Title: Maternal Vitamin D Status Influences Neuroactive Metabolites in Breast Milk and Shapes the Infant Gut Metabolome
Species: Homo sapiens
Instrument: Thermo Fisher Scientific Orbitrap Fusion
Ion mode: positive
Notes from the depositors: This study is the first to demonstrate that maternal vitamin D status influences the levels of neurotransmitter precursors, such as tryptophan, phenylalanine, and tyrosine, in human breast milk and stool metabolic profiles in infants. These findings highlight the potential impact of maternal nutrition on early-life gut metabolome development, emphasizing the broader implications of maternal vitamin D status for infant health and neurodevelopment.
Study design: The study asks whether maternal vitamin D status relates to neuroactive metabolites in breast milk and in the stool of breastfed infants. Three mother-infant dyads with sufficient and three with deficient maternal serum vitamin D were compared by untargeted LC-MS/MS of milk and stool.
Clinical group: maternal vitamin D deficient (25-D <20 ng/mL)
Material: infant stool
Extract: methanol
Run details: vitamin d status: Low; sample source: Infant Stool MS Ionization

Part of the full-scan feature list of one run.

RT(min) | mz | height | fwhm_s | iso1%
0.16 | 371.3004 | 7.3e4 | 7 | 22
0.18 | 129.0546 | 1.3e5 | 4 | -
0.18 | 371.3002 | 5.9e4 | 3 | -
0.24 | 129.0546 | 1.3e5 | 3 | -
0.27 | 371.3005 | 8.3e4 | 6 | 20
0.27 | 372.3036 | 2.1e4 | 2 | -
0.28 | 371.2910 | 1.8e4 | 4 | -
0.31 | 129.0546 | 1.3e5 | 4 | -
0.31 | 371.3008 | 7.2e4 | 9 | -
0.44 | 371.3005 | 6.2e4 | 4 | -
0.45 | 371.3317 | 5.5e4 | 3 | -
0.46 | 371.2641 | 1.8e4 | 6 | -
0.48 | 371.3288 | 7.0e4 | 17 | -
0.50 | 372.3039 | 2.0e4 | 11 | -
0.55 | 171.1016 | 1.9e4 | 14 | -
0.64 | 371.3018 | 7.6e4 | 3 | -
0.70 | 372.3039 | 1.8e4 | 4 | -
0.71 | 371.3643 | 1.7e4 | 5 | -
0.72 | 129.0546 | 1.3e5 | 4 | -
0.75 | 371.3008 | 6.4e4 | 6 | 25
0.76 | 129.0546 | 1.3e5 | 4 | -
0.83 | 372.3040 | 1.9e4 | 8 | -
0.87 | 371.3447 | 1.8e4 | 4 | -
0.89 | 371.3388 | 1.8e4 | 3 | -
0.92 | 129.0546 | 1.4e5 | 11 | -
0.93 | 371.3007 | 7.8e4 | 12 | 23
1.00 | 372.3034 | 1.7e4 | 2 | -
1.04 | 129.0546 | 1.3e5 | 6 | -
1.04 | 371.3651 | 1.9e4 | 12 | -
1.05 | 371.3005 | 7.2e4 | 12 | -
1.07 | 141.9833 | 4.1e4 | 9 | -
1.07 | 118.9674 | 3.4e4 | 9 | -
1.07 | 140.9957 | 3.3e4 | 8 | -
1.07 | 163.9650 | 2.4e4 | 8 | -
1.07 | 133.9747 | 1.9e4 | 9 | -
1.08 | 116.9719 | 8.4e4 | 8 | -
1.08 | 161.9696 | 6.4e4 | 8 | -
1.08 | 156.9907 | 2.5e4 | 9 | -
1.09 | 139.9879 | 9.9e4 | 9 | -
1.09 | 117.9596 | 4.7e4 | 9 | -
1.09 | 100.5101 | 2.4e4 | 9 | -
1.09 | 372.3037 | 1.5e4 | 3 | -
1.10 | 111.0203 | 2.0e4 | 7 | -
1.11 | 143.9590 | 3.7e4 | 9 | -
1.11 | 145.9544 | 1.5e4 | 8 | -
1.15 | 372.3039 | 1.6e4 | 5 | -
1.22 | 371.3005 | 6.8e4 | 8 | 24
1.31 | 371.3287 | 5.2e4 | 12 | -
1.32 | 116.1070 | 7.4e4 | 3 | -
1.32 | 186.1852 | 5.8e4 | 2 | -
1.34 | 255.9389 | 6.7e4 | 12 | -
1.34 | 195.0251 | 4.2e4 | 16 | -
1.35 | 128.0164 | 2.4e4 | 10 | -
1.35 | 232.9229 | 1.8e4 | 13 | -
1.35 | 120.0325 | 2.0e4 | 12 | -
1.36 | 224.9898 | 5.4e4 | 9 | -
1.36 | 115.0115 | 2.8e4 | 11 | -
1.37 | 265.0155 | 1.3e5 | 9 | 25
1.37 | 101.0252 | 1.1e5 | 11 | -
1.37 | 141.0509 | 1.0e5 | 12 | 17
1.37 | 439.2899 | 6.7e4 | 12 | 30
1.37 | 238.1727 | 6.5e4 | 9 | 32
1.37 | 220.9812 | 4.2e4 | 11 | -
1.37 | 139.0179 | 3.7e4 | 10 | -
1.37 | 272.9416 | 3.5e4 | 13 | -
1.37 | 116.0020 | 3.3e4 | 15 | -
1.37 | 225.6482 | 3.1e4 | 11 | -
1.37 | 129.9792 | 2.5e4 | 10 | -
1.37 | 210.0611 | 2.5e4 | 11 | -
1.37 | 172.0091 | 2.4e4 | 15 | -
1.37 | 182.1101 | 2.4e4 | 11 | -
1.37 | 201.9738 | 2.2e4 | 9 | -
1.37 | 455.2674 | 2.1e4 | 12 | -
1.37 | 271.9164 | 1.9e4 | 13 | -
1.37 | 202.9706 | 1.9e4 | 10 | -
1.37 | 138.0275 | 1.7e4 | 10 | -
1.37 | 198.9399 | 1.6e4 | 10 | -
1.37 | 423.9544 | 1.5e4 | 7 | -
1.38 | 118.0349 | 1.0e5 | 12 | 15
1.38 | 171.9917 | 9.9e4 | 11 | -
1.38 | 148.9758 | 8.1e4 | 12 | -
1.38 | 174.0247 | 7.1e4 | 11 | 14
1.38 | 157.0150 | 4.6e4 | 12 | -
1.38 | 169.0458 | 4.1e4 | 12 | -
1.38 | 246.1614 | 3.7e4 | 11 | -
1.38 | 161.0295 | 3.3e4 | 12 | -
1.38 | 130.9652 | 3.1e4 | 11 | -
1.38 | 114.9877 | 2.5e4 | 11 | -
1.38 | 240.9673 | 2.4e4 | 11 | -
1.38 | 337.9693 | 1.7e4 | 8 | -
1.39 | 200.9730 | 7.9e4 | 12 | -
1.39 | 129.0212 | 6.9e4 | 8 | -
1.39 | 322.1861 | 5.9e4 | 11 | -
1.39 | 173.0295 | 1.7e4 | 12 | -
1.40 | 157.1699 | 3.6e4 | 13 | -
1.40 | 151.0388 | 1.9e4 | 10 | -
1.40 | 338.1638 | 1.8e4 | 10 | -
1.41 | 211.0026 | 1.6e4 | 13 | -
1.41 | 120.9809 | 7.4e4 | 12 | -
1.43 | 371.3005 | 4.8e4 | 3 | -
1.43 | 146.1652 | 3.0e4 | 13 | -
1.43 | 286.9583 | 1.9e4 | 10 | -
1.43 | 112.0870 | 1.2e5 | 13 | -
1.43 | 257.9771 | 5.3e4 | 11 | 13
1.43 | 219.9844 | 3.4e4 | 10 | -
1.43 | 353.9468 | 2.9e4 | 10 | -
1.43 | 234.9611 | 2.2e4 | 12 | -
1.43 | 149.9528 | 2.1e4 | 18 | -
1.44 | 214.9176 | 2.4e4 | 11 | -
1.45 | 255.9441 | 3.6e4 | 11 | -
1.45 | 287.2441 | 2.1e4 | 14 | -
1.45 | 131.1292 | 2.1e4 | 7 | -
1.45 | 365.2217 | 1.8e4 | 11 | -
1.46 | 133.0972 | 9.6e4 | 18 | -
1.46 | 232.9281 | 3.1e4 | 12 | -
1.47 | 124.0414 | 8.3e4 | 8 | -
1.49 | 371.3287 | 5.3e4 | 3 | -
1.51 | 429.2397 | 2.3e4 | 12 | 33
1.51 | 233.0785 | 2.2e4 | 12 | -
1.51 | 224.0516 | 1.5e4 | 10 | -
1.52 | 309.1655 | 7.1e4 | 17 | 14
1.52 | 188.1156 | 4.9e4 | 14 | -
1.52 | 122.9246 | 4.6e4 | 8 | -
1.52 | 236.9048 | 3.5e4 | 7 | -
1.52 | 304.8921 | 3.4e4 | 7 | -
1.52 | 206.8859 | 1.7e4 | 9 | -
1.52 | 322.8640 | 1.6e4 | 7 | -
1.53 | 110.0714 | 7.1e4 | 17 | -
1.53 | 371.3008 | 5.6e4 | 7 | 24
1.53 | 266.1597 | 3.7e4 | 13 | -
1.53 | 320.8660 | 3.4e4 | 9 | -
1.53 | 274.8732 | 3.0e4 | 7 | -
1.53 | 290.8472 | 2.2e4 | 7 | -
1.53 | 412.2726 | 1.8e4 | 12 | -
1.53 | 190.9120 | 1.6e4 | 8 | -
1.53 | 288.9183 | 1.6e4 | 8 | -
1.53 | 371.3665 | 1.6e4 | 9 | -
1.55 | 246.1811 | 1.0e5 | 17 | 15
1.55 | 148.1162 | 1.9e4 | 16 | -
1.56 | 162.0761 | 9.1e4 | 15 | -
1.56 | 342.1394 | 2.7e4 | 16 | -
1.57 | 180.0866 | 6.1e4 | 15 | -
1.57 | 157.0801 | 4.1e4 | 17 | -
1.57 | 288.1189 | 2.7e4 | 11 | -
1.57 | 207.0975 | 1.7e4 | 11 | -
1.58 | 394.3006 | 6.9e4 | 15 | -
1.58 | 388.3419 | 6.7e4 | 14 | 26
1.58 | 115.0866 | 3.5e4 | 22 | -
1.59 | 474.3784 | 8.2e4 | 9 | 29
1.59 | 175.0713 | 5.2e4 | 12 | -
1.59 | 203.1503 | 2.5e4 | 11 | -
1.59 | 189.1598 | 2.1e4 | 12 | -
1.60 | 250.1648 | 7.7e4 | 9 | 13
1.60 | 255.0975 | 4.5e4 | 9 | -
1.61 | 371.3287 | 9.9e4 | 7 | -
1.61 | 114.0663 | 3.0e4 | 11 | -
1.61 | 519.1710 | 1.5e4 | 2 | -
1.63 | 177.0870 | 1.9e4 | 10 | -
1.65 | 592.6906 | 2.6e4 | 4 | 40
1.65 | 527.1444 | 2.2e4 | 7 | -
1.65 | 522.6583 | 1.5e4 | 4 | -
1.65 | 191.1026 | 1.5e4 | 10 | -
1.66 | 584.7020 | 4.5e4 | 5 | 59
1.66 | 157.0972 | 2.0e4 | 15 | -
1.66 | 174.0999 | 5.6e4 | 10 | 14
1.66 | 551.7464 | 4.4e4 | 8 | -
1.66 | 265.0230 | 2.7e4 | 6 | -
1.66 | 148.0717 | 2.2e4 | 9 | -
1.67 | 528.6493 | 9.7e4 | 8 | 40
1.67 | 162.0955 | 2.5e4 | 11 | -
1.67 | 251.0430 | 1.8e4 | 8 | -
1.68 | 139.5310 | 2.9e4 | 8 | -
1.68 | 143.0502 | 2.7e4 | 9 | -
1.68 | 371.3403 | 1.5e4 | 11 | -
1.68 | 151.0391 | 1.5e4 | 11 | -
1.69 | 573.7412 | 5.0e4 | 7 | 48
1.69 | 131.5422 | 4.6e4 | 7 | -
1.69 | 371.3006 | 4.5e4 | 3 | -
1.69 | 552.2481 | 2.4e4 | 8 | -
1.70 | 249.0455 | 1.1e5 | 7 | -
1.70 | 241.0311 | 8.6e4 | 10 | -
1.70 | 460.3627 | 5.7e4 | 16 | -
1.70 | 336.1400 | 5.3e4 | 11 | -
1.70 | 122.5370 | 4.9e4 | 8 | -
1.70 | 438.6447 | 4.9e4 | 8 | 65
1.70 | 610.1949 | 4.9e4 | 7 | 38
1.70 | 526.6506 | 1.8e4 | 9 | -
1.70 | 446.3471 | 1.7e4 | 11 | -
1.71 | 157.0608 | 6.4e4 | 13 | -
1.71 | 279.9875 | 4.2e4 | 14 | -
1.71 | 529.6464 | 3.0e4 | 9 | 52
1.71 | 446.6334 | 2.3e4 | 6 | 35
1.71 | 383.1032 | 2.1e4 | 8 | -
1.72 | 130.5258 | 4.5e4 | 7 | -
1.72 | 189.1234 | 3.2e4 | 13 | -
1.72 | 273.0817 | 2.0e4 | 13 | -
1.72 | 113.5318 | 1.5e4 | 6 | -
1.73 | 609.6931 | 9.2e4 | 7 | 20
1.73 | 603.2066 | 2.7e4 | 7 | 43
1.73 | 192.5558 | 2.0e4 | 8 | -
1.73 | 160.1332 | 1.8e4 | 10 | -
1.73 | 192.5571 | 1.7e4 | 9 | -
1.74 | 617.6789 | 1.2e5 | 11 | 57
1.74 | 282.5882 | 6.6e4 | 9 | -
1.74 | 381.0790 | 5.7e4 | 12 | -
1.74 | 183.0501 | 5.1e4 | 10 | -
1.74 | 528.6760 | 4.8e4 | 11 | 49
1.74 | 617.1754 | 4.5e4 | 10 | -
1.74 | 365.1055 | 3.6e4 | 10 | -
1.74 | 276.0164 | 2.8e4 | 13 | -
1.74 | 290.5775 | 2.7e4 | 10 | -
1.75 | 106.0500 | 1.1e5 | 12 | -
1.75 | 286.1132 | 5.3e4 | 10 | -
1.75 | 171.0764 | 2.0e4 | 11 | -
1.75 | 363.1134 | 1.7e4 | 9 | -
1.76 | 383.1157 | 1.3e5 | 9 | -
1.76 | 141.0659 | 5.3e4 | 9 | -
1.76 | 283.0857 | 3.6e4 | 10 | -
1.76 | 193.0542 | 2.9e4 | 9 | -
1.76 | 209.6185 | 1.9e4 | 12 | -
1.77 | 148.0604 | 1.2e5 | 14 | -
1.77 | 102.0551 | 4.4e4 | 15 | -
1.77 | 372.6198 | 2.7e4 | 8 | -
1.77 | 209.0305 | 2.7e4 | 13 | -
1.77 | 270.1005 | 2.3e4 | 9 | -
1.77 | 259.1417 | 2.2e4 | 11 | -
1.77 | 461.3661 | 1.6e4 | 14 | -
1.78 | 290.0758 | 1.3e5 | 10 | -
1.78 | 280.9953 | 9.6e4 | 15 | -
1.78 | 123.0553 | 2.8e4 | 17 | -
1.78 | 191.0389 | 1.9e4 | 11 | -
1.79 | 208.0303 | 6.2e4 | 12 | -
1.79 | 482.1974 | 5.8e4 | 13 | -
1.79 | 130.0499 | 3.7e4 | 14 | -
1.79 | 148.0427 | 2.5e4 | 11 | -
1.79 | 582.2166 | 1.7e4 | 7 | -
1.80 | 372.1186 | 7.1e4 | 9 | -
1.80 | 300.1288 | 4.9e4 | 9 | -
1.80 | 432.1707 | 4.6e4 | 10 | -
1.80 | 629.2567 | 4.1e4 | 10 | 56
1.80 | 126.0220 | 3.3e4 | 11 | -
1.80 | 380.1072 | 3.3e4 | 10 | 34
1.80 | 418.1552 | 3.1e4 | 11 | -
1.80 | 438.2078 | 2.6e4 | 9 | -
1.80 | 427.6600 | 2.0e4 | 10 | -
1.80 | 536.6647 | 1.8e4 | 13 | -
1.80 | 384.1191 | 1.8e4 | 8 | -
1.81 | 214.0921 | 1.2e5 | 13 | -
1.81 | 134.0448 | 1.0e5 | 13 | -
1.81 | 414.0451 | 7.8e4 | 13 | 44
1.81 | 388.0934 | 6.6e4 | 8 | 28
1.81 | 192.1594 | 3.4e4 | 10 | -
1.81 | 129.0659 | 2.9e4 | 15 | -
1.81 | 314.1080 | 2.7e4 | 11 | -
1.81 | 289.0567 | 2.5e4 | 11 | -
1.81 | 590.7200 | 2.0e4 | 9 | 61
1.81 | 389.0941 | 1.9e4 | 7 | -
1.81 | 448.1656 | 1.7e4 | 10 | -
1.81 | 501.1902 | 1.7e4 | 9 | -
1.81 | 602.2279 | 9.7e4 | 14 | 60
1.81 | 158.0812 | 6.2e4 | 30 | -
1.81 | 198.0873 | 4.8e4 | 10 | -
1.81 | 294.0031 | 4.0e4 | 12 | -
1.81 | 300.0599 | 2.1e4 | 10 | -
1.81 | 385.0919 | 2.1e4 | 10 | -
1.82 | 299.0621 | 5.5e4 | 11 | 27
1.82 | 298.5635 | 4.8e4 | 9 | 31
1.82 | 199.0251 | 3.7e4 | 12 | -
1.82 | 164.0917 | 2.4e4 | 12 | -
1.82 | 238.0921 | 1.9e4 | 15 | -
1.83 | 545.1523 | 2.9e4 | 20 | -
1.83 | 266.1232 | 2.5e4 | 13 | -
1.83 | 247.1288 | 2.0e4 | 11 | -
1.83 | 419.1393 | 1.8e4 | 15 | 57
1.83 | 388.1811 | 1.8e4 | 15 | -
1.83 | 530.2049 | 1.7e4 | 5 | -
1.83 | 618.7070 | 1.6e4 | 9 | -
1.84 | 166.0532 | 1.1e5 | 13 | -
1.84 | 203.1390 | 4.3e4 | 8 | -
1.84 | 226.1285 | 3.8e4 | 11 | -
1.84 | 500.6886 | 3.3e4 | 9 | -
1.84 | 132.0655 | 2.6e4 | 15 | -
1.84 | 462.1812 | 2.0e4 | 12 | -
1.85 | 361.1340 | 5.0e4 | 9 | -
1.85 | 360.1499 | 4.4e4 | 15 | -
1.85 | 509.1708 | 3.2e4 | 7 | 42
1.85 | 487.1649 | 2.8e4 | 18 | -
1.85 | 505.1756 | 2.6e4 | 13 | -
1.85 | 115.0390 | 2.0e4 | 23 | -
1.85 | 376.1446 | 1.8e4 | 14 | -
1.86 | 371.3295 | 6.9e4 | 19 | -
1.86 | 544.6504 | 5.5e4 | 20 | -
1.86 | 196.0815 | 3.7e4 | 15 | -
1.86 | 525.1454 | 3.4e4 | 8 | 51
1.86 | 581.7148 | 3.2e4 | 9 | -
1.87 | 436.6433 | 2.0e4 | 11 | -
1.89 | 128.1070 | 1.2e5 | 16 | 8
1.89 | 247.0923 | 1.1e5 | 11 | 10
1.89 | 327.1171 | 3.3e4 | 22 | -
1.89 | 136.0618 | 1.8e4 | 8 | -
1.90 | 578.2278 | 1.3e5 | 10 | 25
1.90 | 564.2123 | 5.7e4 | 10 | 23
1.90 | 608.2384 | 5.3e4 | 10 | -
1.90 | 452.1167 | 5.1e4 | 11 | 61
1.90 | 594.2229 | 3.8e4 | 10 | -
1.90 | 267.1086 | 3.5e4 | 10 | -
1.90 | 548.2071 | 2.2e4 | 10 | -
1.90 | 302.6002 | 2.2e4 | 10 | -
1.91 | 217.1294 | 6.2e4 | 9 | -
1.91 | 436.1419 | 3.9e4 | 8 | -
1.91 | 444.1307 | 2.4e4 | 12 | -
1.92 | 310.5889 | 1.6e4 | 11 | -
1.93 | 204.0910 | 3.3e4 | 5 | -
1.93 | 311.1222 | 2.1e4 | 20 | -
1.94 | 139.0501 | 1.2e5 | 9 | -
1.94 | 337.1602 | 1.2e5 | 7 | 14
1.94 | 522.2019 | 9.5e4 | 11 | -
1.94 | 173.0920 | 7.2e4 | 12 | -
1.94 | 622.2173 | 4.6e4 | 12 | 28
1.94 | 146.0811 | 4.6e4 | 21 | -
1.94 | 307.1021 | 4.2e4 | 19 | -
1.94 | 289.0916 | 4.1e4 | 20 | -
1.94 | 346.1105 | 3.6e4 | 12 | 54
1.94 | 486.3781 | 3.6e4 | 10 | 34
1.94 | 109.0285 | 3.2e4 | 21 | -
1.94 | 192.9793 | 2.6e4 | 10 | -
1.94 | 469.1545 | 2.5e4 | 16 | -
1.94 | 606.1710 | 1.6e4 | 7 | -
1.95 | 534.2383 | 1.3e5 | 17 | -
1.95 | 362.0855 | 8.3e4 | 10 | 30
1.95 | 604.2432 | 3.6e4 | 7 | -
1.95 | 271.0811 | 2.7e4 | 18 | -
1.95 | 354.0992 | 2.5e4 | 10 | -
1.95 | 363.0859 | 2.5e4 | 10 | -
1.95 | 545.6520 | 2.1e4 | 31 | -
1.95 | 220.0815 | 2.0e4 | 12 | -
1.95 | 203.1026 | 2.0e4 | 13 | -
1.95 | 528.1914 | 1.7e4 | 18 | -
1.96 | 516.1400 | 3.3e4 | 11 | 31
1.96 | 228.5435 | 1.6e4 | 10 | -
1.97 | 255.1073 | 4.6e4 | 16 | -
1.97 | 523.2054 | 2.1e4 | 9 | -
1.97 | 520.1866 | 1.6e4 | 6 | -
1.98 | 443.1865 | 7.6e4 | 11 | -
1.98 | 535.2417 | 3.3e4 | 18 | -
1.98 | 472.6298 | 2.7e4 | 9 | -
1.98 | 537.6982 | 1.8e4 | 18 | -
1.98 | 532.2228 | 1.6e4 | 7 | -
1.98 | 276.5921 | 1.6e4 | 7 | -
1.98 | 226.0821 | 2.6e4 | 7 | -
1.98 | 295.1023 | 2.1e4 | 19 | -
1.98 | 318.0774 | 1.7e4 | 8 | -
2.00 | 455.1211 | 2.6e4 | 28 | -
2.00 | 435.1490 | 2.4e4 | 16 | -
2.00 | 565.1636 | 2.3e4 | 24 | 51
2.00 | 516.6420 | 1.7e4 | 27 | -
2.01 | 264.0676 | 1.6e4 | 8 | -
2.02 | 204.0921 | 3.9e4 | 11 | -
2.02 | 222.1033 | 1.8e4 | 2 | -
2.03 | 371.3289 | 7.5e4 | 20 | -
2.03 | 204.0808 | 3.6e4 | 11 | -
2.03 | 181.0706 | 2.3e4 | 17 | -
2.04 | 618.2307 | 6.8e4 | 21 | -
2.04 | 217.0706 | 6.0e4 | 17 | -
2.04 | 202.6107 | 3.1e4 | 9 | -
2.04 | 180.0866 | 2.9e4 | 14 | -
2.04 | 199.0600 | 2.6e4 | 16 | -
2.04 | 448.1731 | 1.8e4 | 22 | -
2.04 | 375.6459 | 1.7e4 | 11 | -
2.04 | 427.6598 | 1.6e4 | 6 | -
2.04 | 548.2178 | 1.6e4 | 24 | -
2.04 | 638.2462 | 1.6e4 | 19 | -
2.05 | 456.6722 | 2.4e4 | 17 | -
2.05 | 371.3343 | 3.6e4 | 3 | -
2.05 | 275.1124 | 3.4e4 | 7 | -
2.05 | 192.0866 | 3.2e4 | 20 | -
2.05 | 237.0756 | 2.4e4 | 16 | -
2.05 | 419.1545 | 1.9e4 | 11 | -
2.07 | 255.0862 | 1.0e5 | 16 | 17
2.07 | 292.1025 | 9.6e4 | 7 | 13
2.07 | 385.1530 | 9.0e4 | 16 | 18
2.07 | 173.1396 | 8.6e4 | 6 | -
2.07 | 274.0919 | 8.4e4 | 6 | -
2.07 | 637.2431 | 8.3e4 | 21 | -
2.07 | 111.0441 | 6.9e4 | 23 | -
2.07 | 206.1021 | 6.9e4 | 10 | -
2.07 | 296.1338 | 6.6e4 | 8 | -
2.07 | 130.0863 | 5.9e4 | 19 | -
2.07 | 202.1801 | 5.6e4 | 8 | -
2.07 | 372.1860 | 4.2e4 | 7 | -
2.07 | 309.1077 | 3.9e4 | 6 | -
2.07 | 267.1548 | 3.8e4 | 15 | -
2.07 | 188.0917 | 3.7e4 | 25 | -
2.07 | 229.1545 | 3.4e4 | 8 | -
2.07 | 214.0821 | 2.8e4 | 7 | -
2.07 | 140.0706 | 1.8e4 | 31 | -
2.07 | 573.7170 | 1.7e4 | 6 | -
2.07 | 170.0811 | 1.6e4 | 12 | -
2.07 | 453.1595 | 1.6e4 | 18 | -
2.07 | 350.1444 | 3.4e4 | 10 | -
